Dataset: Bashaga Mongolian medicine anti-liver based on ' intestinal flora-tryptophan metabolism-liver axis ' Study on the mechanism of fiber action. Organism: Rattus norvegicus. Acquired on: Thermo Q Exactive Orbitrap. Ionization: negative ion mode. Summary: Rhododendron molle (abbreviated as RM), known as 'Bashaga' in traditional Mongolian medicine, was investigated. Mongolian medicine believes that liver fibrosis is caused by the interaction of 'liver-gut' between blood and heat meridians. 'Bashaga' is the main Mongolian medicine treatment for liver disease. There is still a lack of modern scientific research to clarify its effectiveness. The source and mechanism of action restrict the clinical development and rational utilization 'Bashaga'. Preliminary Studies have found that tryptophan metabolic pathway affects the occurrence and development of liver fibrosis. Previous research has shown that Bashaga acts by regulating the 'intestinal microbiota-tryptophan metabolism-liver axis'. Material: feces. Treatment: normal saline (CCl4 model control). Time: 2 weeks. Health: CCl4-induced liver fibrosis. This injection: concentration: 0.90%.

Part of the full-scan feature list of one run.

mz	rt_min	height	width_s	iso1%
247.8537	1.80	4.8e4	23	-
248.9217	1.80	4.6e4	55	-
326.8464	1.80	4.6e4	32	-
249.8919	1.80	4.0e4	25	-
170.9408	1.80	4.0e4	23	-
231.8945	1.80	3.9e4	45	-
314.9685	1.80	3.8e4	19	-
144.9423	1.80	3.5e4	47	-
297.8273	1.80	3.5e4	23	-
174.8631	1.80	3.4e4	43	-
241.7932	1.80	3.2e4	23	-
295.8433	1.80	3.2e4	21	-
316.7786	1.80	3.1e4	23	-
290.8539	1.80	3.0e4	43	-
228.8208	1.80	3.0e4	25	-
214.8588	1.80	2.9e4	43	-
308.8639	1.80	2.8e4	25	-
144.8720	1.80	2.6e4	21	-
295.7363	1.80	2.4e4	21	-
125.8979	1.80	2.3e4	19	-
232.9316	1.80	2.3e4	19	-
301.9843	1.80	2.3e4	13	-
129.0546	1.80	2.2e4	19	-
250.8583	1.80	2.2e4	17	-
218.8680	1.80	2.1e4	21	-
308.8736	1.80	2.1e4	21	-
174.9327	1.80	2.0e4	15	-
333.7812	1.80	2.0e4	17	-
205.9229	1.80	1.9e4	15	-
162.9201	1.80	1.8e4	17	-
226.8236	1.83	2.7e5	32	-
307.8560	1.83	1.9e5	30	-
259.8777	1.83	1.6e5	25	-
225.9263	1.83	1.5e5	30	-
231.8824	1.83	1.4e5	25	-
102.9475	1.83	1.2e5	60	-
215.8681	1.83	1.1e5	28	-
203.8553	1.83	1.0e5	32	-
163.8460	1.83	7.2e4	25	-
262.8584	1.83	5.9e4	30	-
123.9008	1.83	5.4e4	32	-
136.9087	1.83	5.3e4	34	-
192.9282	1.83	5.1e4	32	-
152.8940	1.83	4.1e4	10	-
246.8639	1.83	3.8e4	45	-
336.8587	1.83	3.5e4	23	-
251.8222	1.83	3.3e4	21	-
172.8627	1.83	3.3e4	43	-
369.8436	1.83	3.0e4	21	-
338.8594	1.83	2.9e4	19	-
200.8804	1.83	2.9e4	17	-
228.9043	1.83	2.7e4	23	-
297.7333	1.83	2.7e4	21	-
171.8653	1.83	2.6e4	23	-
175.0604	1.83	2.4e4	17	-
227.8942	1.83	2.3e4	23	-
314.8175	1.83	2.2e4	21	-
221.9022	1.83	2.0e4	15	-
351.7914	1.83	1.9e4	19	-
173.0447	1.83	1.8e4	12	-
210.0879	1.87	2.5e5	10	-
232.8584	1.87	1.5e5	25	-
483.1358	1.87	1.1e5	12	-
204.8632	1.87	1.1e5	23	-
278.8649	1.87	8.4e4	23	-
104.9267	1.87	7.0e4	45	-
253.8428	1.87	6.9e4	25	-
242.8873	1.87	6.1e4	25	-
269.9066	1.87	6.1e4	25	-
319.9337	1.87	5.6e4	28	-
116.9231	1.87	4.4e4	30	-
189.8505	1.87	4.0e4	45	-
200.8582	1.87	3.4e4	45	-
244.8844	1.87	3.1e4	21	-
178.8833	1.87	3.1e4	38	-
178.9770	1.87	2.9e4	32	-
305.8607	1.87	2.9e4	21	-
378.7783	1.87	2.8e4	19	-
229.0463	1.87	2.8e4	13	-
162.9326	1.87	2.5e4	17	-
153.0217	1.87	2.4e4	17	-
158.9379	1.87	2.2e4	23	-
216.8890	1.87	2.1e4	19	-
145.9406	1.87	1.9e4	19	-
256.8932	1.87	1.9e4	21	-
182.8959	1.87	1.8e4	19	-
146.0449	1.90	2.1e5	17	-
217.0826	1.90	1.5e5	10	-
173.9254	1.90	1.1e5	40	-
258.9018	1.90	7.0e4	21	-
162.8925	1.90	6.5e4	58	-
205.9150	1.90	5.8e4	53	-
214.8919	1.90	5.7e4	25	-
286.8966	1.90	5.1e4	21	-
245.9709	1.90	4.4e4	17	-
159.8929	1.90	4.3e4	47	-
366.1039	1.90	4.0e4	10	-
123.9453	1.90	3.7e4	43	-
106.9425	1.90	3.7e4	34	-
270.9106	1.90	3.1e4	12	-
114.9504	1.90	3.0e4	40	-
233.8432	1.90	2.8e4	23	-
272.9079	1.90	2.5e4	12	-
236.9292	1.90	2.4e4	17	-
129.8662	1.90	2.3e4	21	-
322.1143	1.93	1.5e5	25	-
240.9019	1.93	1.4e5	30	-
262.0021	1.93	9.0e4	17	-
205.8524	1.93	6.4e4	25	-
303.8868	1.93	5.4e4	21	-
188.9121	1.93	5.3e4	47	-
261.8750	1.93	5.2e4	21	-
235.8436	1.93	4.7e4	30	-
178.9151	1.93	4.4e4	25	-
260.9941	1.93	4.2e4	12	-
230.8744	1.93	3.7e4	21	-
263.8663	1.93	3.5e4	47	-
278.9922	1.93	3.2e4	12	-
263.8767	1.93	2.7e4	43	-
196.8941	1.93	2.3e4	28	-
222.0075	1.93	2.0e4	12	-
179.9103	1.93	1.7e4	12	-
172.0607	1.97	2.2e5	23	9
149.9121	1.97	4.8e4	45	-
128.0706	1.97	3.8e4	19	-
152.8938	1.97	3.1e4	13	-
262.8514	1.97	2.4e4	43	-
120.8977	1.97	2.3e4	21	-
350.1095	2.01	1.8e5	23	15
665.2147	2.01	1.3e5	13	31
317.9367	2.01	1.0e5	21	-
333.1306	2.01	6.3e4	17	-
344.9556	2.01	6.1e4	21	-
337.9943	2.01	5.9e4	17	-
323.0287	2.01	4.2e4	28	-
182.0451	2.01	3.6e4	17	-
344.8645	2.01	3.0e4	22	-
215.8801	2.01	2.2e4	30	-
202.0286	2.04	4.0e5	11	-
227.9365	2.04	3.8e5	9	-
101.0231	2.04	2.3e5	11	-
188.0016	2.04	2.1e5	11	-
244.9392	2.04	1.7e5	11	-
184.0720	2.04	1.7e5	11	-
244.0461	2.04	1.5e5	13	-
200.9490	2.04	1.4e5	11	-
238.9763	2.04	1.1e5	11	-
459.1358	2.04	1.0e5	13	-
476.1256	2.04	1.0e5	11	-
269.8793	2.04	8.1e4	6	-
254.0340	2.04	7.3e4	13	-
261.9293	2.04	7.2e4	11	-
204.0872	2.04	7.0e4	15	-
318.1307	2.04	6.9e4	13	-
261.9419	2.04	6.3e4	11	-
250.9978	2.04	6.3e4	13	-
285.9423	2.04	6.1e4	9	-
711.2198	2.04	5.3e4	23	-
200.9970	2.04	5.1e4	9	-
178.0172	2.04	4.7e4	9	-
289.9368	2.04	4.4e4	11	-
228.9665	2.04	4.2e4	13	-
166.9953	2.04	4.1e4	11	-
335.1461	2.04	3.7e4	23	-
116.0342	2.04	3.3e4	24	-
783.1489	2.04	2.6e4	13	-
134.8956	2.04	2.5e4	36	-
117.0181	2.04	2.3e4	13	-
401.1307	2.04	2.3e4	19	-
139.0503	2.08	4.7e5	11	-
245.0778	2.08	3.5e5	9	-
236.0232	2.08	3.2e5	11	-
233.9722	2.08	2.7e5	9	-
549.1676	2.08	2.1e5	15	-
503.1622	2.08	2.1e5	13	19
566.1575	2.08	1.8e5	15	-
314.0554	2.08	1.7e5	9	-
224.0231	2.08	1.6e5	11	-
473.1514	2.08	1.6e5	11	-
187.1081	2.08	1.5e5	11	-
140.0819	2.08	1.5e5	9	-
209.0120	2.08	1.4e5	9	-
153.0296	2.08	1.3e5	9	-
341.1091	2.08	1.3e5	11	-
536.1470	2.08	1.3e5	11	-
163.0603	2.08	1.2e5	9	-
231.0984	2.08	1.2e5	11	-
217.1190	2.08	1.1e5	9	-
519.1570	2.08	1.1e5	11	-
242.0781	2.08	1.0e5	11	-
218.1030	2.08	1.0e5	11	-
208.0280	2.08	9.9e4	9	-
228.0988	2.08	8.3e4	11	-
163.0240	2.08	7.6e4	9	-
462.1104	2.08	7.5e4	13	-
291.0836	2.08	7.4e4	9	-
499.0398	2.08	7.2e4	13	-
621.0975	2.08	6.7e4	13	-
185.0448	2.08	6.7e4	9	-
458.0615	2.08	6.3e4	13	-
